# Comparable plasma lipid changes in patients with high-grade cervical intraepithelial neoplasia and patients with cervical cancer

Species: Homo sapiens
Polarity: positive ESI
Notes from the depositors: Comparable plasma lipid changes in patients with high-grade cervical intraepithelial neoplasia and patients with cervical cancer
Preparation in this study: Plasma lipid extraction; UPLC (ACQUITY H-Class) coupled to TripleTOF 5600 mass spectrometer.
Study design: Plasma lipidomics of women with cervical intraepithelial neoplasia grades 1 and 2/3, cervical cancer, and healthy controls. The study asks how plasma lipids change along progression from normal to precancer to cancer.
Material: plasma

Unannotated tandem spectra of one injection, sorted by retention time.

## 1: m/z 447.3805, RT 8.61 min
149.021; 93 / 167.028; 93 / 169.084; 93 / 307.198; 93 / 405.357; 145 / 405.374; 477 / 429.361; 93 / 447.385; 1000

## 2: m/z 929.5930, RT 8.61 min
651.528; 351 / 652.524; 511 / 652.539; 630 / 652.549; 431 / 912.527; 237 / 912.549; 393 / 912.561; 313 / 912.574; 431 / 912.591; 508 / 929.584; 965 / 929.602; 1000

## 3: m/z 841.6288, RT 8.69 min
782.541; 74 / 783.545; 400 / 783.553; 617 / 783.573; 621 / 783.593; 579 / 783.609; 214 / 841.617; 916 / 841.630; 1000

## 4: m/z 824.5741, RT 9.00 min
732.540; 236 / 766.555; 431 / 766.562; 764 / 766.574; 1000 / 766.582; 569 / 824.565; 431 / 824.577; 718

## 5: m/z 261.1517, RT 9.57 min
59.060; 1000 / 112.073; 1000 / 113.063; 1000 / 114.066; 1000 / 127.074; 1000 / 131.072; 1000 / 135.110; 1000 / 171.151; 1000 / 177.162; 1000 / 185.126; 1000 / 186.958; 1000 / 200.968; 1000 / 201.071; 1000 / 201.963; 1000

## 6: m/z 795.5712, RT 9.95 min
784.551; 546 / 784.559; 727 / 784.571; 731 / 784.579; 775 / 784.590; 1000 / 784.598; 498 / 785.588; 181 / 795.567; 683 / 795.575; 868

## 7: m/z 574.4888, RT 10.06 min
384.315; 199 / 385.310; 151 / 385.321; 199 / 385.329; 199 / 574.489; 1000

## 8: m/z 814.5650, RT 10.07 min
756.628; 150 / 814.562; 898 / 814.570; 1000

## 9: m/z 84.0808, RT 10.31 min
84.040; 37 / 84.047; 78 / 84.080; 1000 / 84.082; 658 / 84.089; 271

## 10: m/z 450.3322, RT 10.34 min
59.064; 285 / 60.072; 56 / 450.327; 486 / 450.333; 570 / 450.339; 1000

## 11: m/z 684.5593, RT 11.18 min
684.199; 263 / 684.217; 263 / 684.295; 103 / 684.498; 103 / 684.542; 423 / 684.553; 577 / 684.561; 1000 / 684.568; 577 / 684.583; 314 / 684.590; 211 / 684.779; 52 / 685.001; 52

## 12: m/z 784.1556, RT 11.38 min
104.109; 500 / 184.076; 1000 / 769.525; 1000

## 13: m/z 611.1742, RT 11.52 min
59.075; 54 / 266.992; 54 / 281.047; 54 / 296.119; 54 / 355.057; 54 / 355.079; 108 / 356.062; 54 / 356.070; 108 / 487.802; 114 / 611.169; 1000

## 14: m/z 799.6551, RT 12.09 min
410.393; 54 / 799.645; 446 / 799.661; 1000

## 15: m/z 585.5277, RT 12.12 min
312.258; 203 / 313.260; 203 / 339.289; 131 / 340.289; 203 / 550.467; 203 / 550.473; 268 / 550.493; 464 / 550.503; 333 / 568.489; 203 / 585.523; 1000 / 585.533; 869

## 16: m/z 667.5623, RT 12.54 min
59.059; 101 / 59.064; 157 / 209.078; 51 / 667.562; 1000

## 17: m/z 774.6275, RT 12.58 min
612.594; 100 / 772.149; 100 / 774.624; 1000

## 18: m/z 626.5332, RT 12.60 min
327.246; 69 / 327.254; 69 / 327.269; 91 / 465.376; 44 / 465.388; 158 / 465.397; 158 / 465.403; 91 / 626.525; 1000 / 626.539; 676

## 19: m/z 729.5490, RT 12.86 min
283.113; 42 / 308.692; 42 / 338.279; 84 / 393.309; 84 / 588.531; 84 / 588.582; 42 / 609.922; 42 / 729.539; 565 / 729.550; 1000

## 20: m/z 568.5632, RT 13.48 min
550.513; 109 / 550.566; 109 / 551.448; 109 / 568.563; 946 / 568.570; 1000

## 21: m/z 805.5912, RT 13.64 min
420.328; 188 / 805.585; 939 / 805.593; 1000 / 805.601; 636

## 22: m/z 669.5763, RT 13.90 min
669.423; 179 / 669.471; 87 / 669.496; 135 / 669.518; 266 / 669.525; 402 / 669.533; 677 / 669.544; 1000 / 669.555; 681 / 669.577; 957 / 669.588; 633 / 669.624; 87 / 669.642; 87 / 669.661; 87 / 669.829; 87

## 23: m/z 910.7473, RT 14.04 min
852.663; 378 / 852.675; 446 / 852.684; 554 / 852.692; 412 / 910.744; 1000

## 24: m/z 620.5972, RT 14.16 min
262.253; 174 / 602.551; 234 / 602.561; 234 / 602.578; 957 / 602.596; 925 / 602.610; 414 / 620.594; 1000

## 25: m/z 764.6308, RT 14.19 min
59.063; 44 / 59.068; 89 / 577.513; 44 / 594.594; 44 / 600.843; 44 / 660.423; 44 / 764.622; 725 / 764.630; 1000 / 764.642; 453

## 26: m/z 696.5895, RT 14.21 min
293.218; 154 / 311.210; 154 / 311.215; 346 / 311.225; 346 / 369.343; 384 / 369.348; 1000 / 369.354; 384 / 369.359; 346 / 369.365; 500 / 679.554; 154 / 679.576; 267 / 696.583; 695 / 696.591; 774 / 696.598; 583

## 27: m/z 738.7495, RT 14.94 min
703.565; 102 / 719.211; 102 / 720.686; 102 / 721.494; 158 / 738.742; 735 / 738.753; 1000

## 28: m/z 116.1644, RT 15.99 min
72.080; 53 / 74.099; 1000

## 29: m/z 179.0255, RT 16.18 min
120.971; 270 / 120.980; 270 / 120.983; 270 / 137.997; 496 / 138.002; 589 / 161.994; 181 / 162.001; 270 / 179.029; 1000

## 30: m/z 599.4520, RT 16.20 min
59.061; 185 / 59.067; 259 / 599.448; 1000 / 599.459; 944

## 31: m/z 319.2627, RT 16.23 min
191.014; 75 / 274.988; 75 / 319.261; 1000

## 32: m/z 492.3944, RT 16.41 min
102.126; 692 / 102.129; 1000 / 102.132; 767 / 391.279; 150 / 429.210; 150 / 492.392; 1000

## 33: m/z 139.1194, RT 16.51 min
80.948; 52 / 83.089; 52 / 97.074; 103 / 111.076; 52 / 120.941; 52 / 121.025; 52 / 121.982; 52 / 122.075; 52 / 123.090; 52 / 139.118; 577 / 139.123; 1000

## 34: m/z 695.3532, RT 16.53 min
59.061; 46 / 695.352; 1000

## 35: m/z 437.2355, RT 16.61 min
59.062; 81 / 181.024; 125 / 377.106; 81 / 377.136; 81 / 377.183; 81 / 379.208; 81 / 437.232; 750 / 437.238; 1000

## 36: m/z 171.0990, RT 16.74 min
55.057; 70 / 89.069; 140 / 89.073; 217 / 112.097; 140 / 128.956; 140 / 171.096; 1000

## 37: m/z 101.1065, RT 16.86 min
55.022; 51 / 55.058; 51 / 57.072; 51 / 59.050; 102 / 59.063; 209 / 83.086; 102 / 84.091; 102 / 86.093; 102 / 101.103; 525 / 101.106; 1000 / 101.109; 475

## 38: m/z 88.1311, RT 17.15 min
88.110; 132 / 88.112; 461 / 88.113; 1000 / 88.114; 878 / 88.116; 400

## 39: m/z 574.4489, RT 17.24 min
59.063; 217 / 59.070; 140 / 574.454; 1000

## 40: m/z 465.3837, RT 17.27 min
181.023; 861 / 301.139; 722 / 405.218; 555 / 407.231; 861 / 448.117; 1000 / 448.129; 861

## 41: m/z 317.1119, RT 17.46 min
300.289; 98 / 317.108; 652 / 317.113; 1000

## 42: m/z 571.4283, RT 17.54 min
513.294; 103 / 562.912; 103 / 571.425; 1000 / 571.432; 897

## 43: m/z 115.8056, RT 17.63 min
72.084; 50 / 74.099; 1000

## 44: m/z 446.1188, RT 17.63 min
59.062; 756 / 301.131; 488 / 405.235; 488 / 430.087; 488 / 446.118; 1000

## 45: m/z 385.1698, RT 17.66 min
59.064; 1000 / 385.168; 1000

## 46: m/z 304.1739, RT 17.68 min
111.114; 168 / 113.057; 223 / 113.064; 332 / 199.166; 1000 / 199.170; 446 / 287.144; 223 / 287.211; 223 / 287.220; 386 / 304.170; 446 / 304.174; 500

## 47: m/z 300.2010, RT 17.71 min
59.068; 44 / 133.086; 89 / 177.110; 89 / 242.040; 89 / 283.159; 182 / 283.164; 316 / 283.171; 1000 / 283.176; 547 / 283.181; 636 / 283.190; 271 / 300.201; 409

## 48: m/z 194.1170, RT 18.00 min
51.028; 38 / 58.066; 38 / 58.071; 38 / 59.055; 38 / 77.052; 38 / 87.047; 38 / 107.048; 38 / 107.064; 38 / 117.070; 38 / 134.072; 38 / 135.042; 117 / 135.046; 154 / 194.114; 692 / 194.118; 1000

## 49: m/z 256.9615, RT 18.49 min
173.125; 338 / 173.131; 239 / 196.917; 99 / 196.932; 99 / 240.153; 338 / 240.177; 99 / 256.964; 1000

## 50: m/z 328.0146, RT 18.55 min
250.997; 278 / 252.008; 417 / 279.228; 278 / 283.180; 556 / 311.160; 278 / 311.254; 722 / 328.010; 1000

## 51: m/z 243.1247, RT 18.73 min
113.054; 350 / 113.058; 500 / 113.061; 500 / 159.115; 500 / 184.087; 350 / 187.140; 350 / 187.144; 1000 / 187.148; 850 / 187.151; 700

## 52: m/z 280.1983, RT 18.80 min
149.019; 445 / 149.022; 668 / 149.026; 831 / 150.026; 1000 / 150.031; 500 / 205.079; 332 / 205.085; 223 / 206.084; 500 / 206.090; 500 / 280.199; 332

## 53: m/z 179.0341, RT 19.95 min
58.074; 196 / 59.049; 196 / 59.058; 196 / 72.045; 608 / 119.049; 196 / 120.056; 196 / 120.987; 196 / 121.064; 196 / 133.063; 196 / 135.056; 196 / 137.099; 196 / 148.990; 196 / 150.120; 196 / 179.037; 1000
